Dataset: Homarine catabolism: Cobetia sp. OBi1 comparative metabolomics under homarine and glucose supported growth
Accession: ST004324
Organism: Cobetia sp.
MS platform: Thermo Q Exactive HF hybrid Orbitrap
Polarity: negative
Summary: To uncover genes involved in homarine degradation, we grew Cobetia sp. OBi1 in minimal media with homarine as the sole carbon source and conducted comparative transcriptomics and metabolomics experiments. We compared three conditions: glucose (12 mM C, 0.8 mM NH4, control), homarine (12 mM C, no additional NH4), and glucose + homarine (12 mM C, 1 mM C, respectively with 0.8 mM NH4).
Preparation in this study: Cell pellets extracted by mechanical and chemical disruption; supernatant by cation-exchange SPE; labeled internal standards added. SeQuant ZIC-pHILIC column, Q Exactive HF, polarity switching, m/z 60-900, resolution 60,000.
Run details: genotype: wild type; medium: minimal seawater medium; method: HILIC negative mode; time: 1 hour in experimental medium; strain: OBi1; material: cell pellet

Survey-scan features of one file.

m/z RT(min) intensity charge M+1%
212.877 0.05 1.2e5 - -
92.049 0.07 2.2e5 - -
148.112 0.07 1.5e5 - -
200.002 0.07 1.2e5 - -
211.277 0.07 1.1e5 - -
146.097 0.07 9.9e4 - -
91.980 0.07 9.9e4 - -
135.035 0.07 9.0e4 - -
93.019 0.07 8.1e4 - -
140.010 0.07 6.5e4 - -
62.984 0.08 2.4e5 - -
99.925 0.08 2.3e5 - -
89.023 0.08 1.9e5 - -
112.003 0.08 1.2e5 - -
125.023 0.08 9.3e4 - -
172.007 0.08 8.4e4 - -
76.003 0.08 8.1e4 - -
115.920 0.08 7.0e4 - -
165.040 0.08 5.2e4 - -
99.019 0.10 2.5e5 - -
163.062 0.10 2.4e5 - -
124.051 0.10 2.4e5 - -
114.019 0.10 2.1e5 - -
69.008 0.10 2.1e5 - -
121.051 0.10 2.0e5 - -
103.003 0.10 1.9e5 - -
74.024 0.10 1.9e5 - -
171.067 0.10 1.8e5 - -
98.965 0.10 1.8e5 - -
137.035 0.10 1.7e5 - -
157.051 0.10 1.7e5 - -
159.067 0.10 1.5e5 - -
121.040 0.10 1.5e5 - -
111.019 0.10 1.5e5 - -
186.078 0.10 1.2e5 - -
84.019 0.10 1.2e5 - -
96.056 0.10 9.5e4 - -
122.024 0.10 8.9e4 - -
94.029 0.10 8.9e4 - -
177.078 0.10 8.6e4 - -
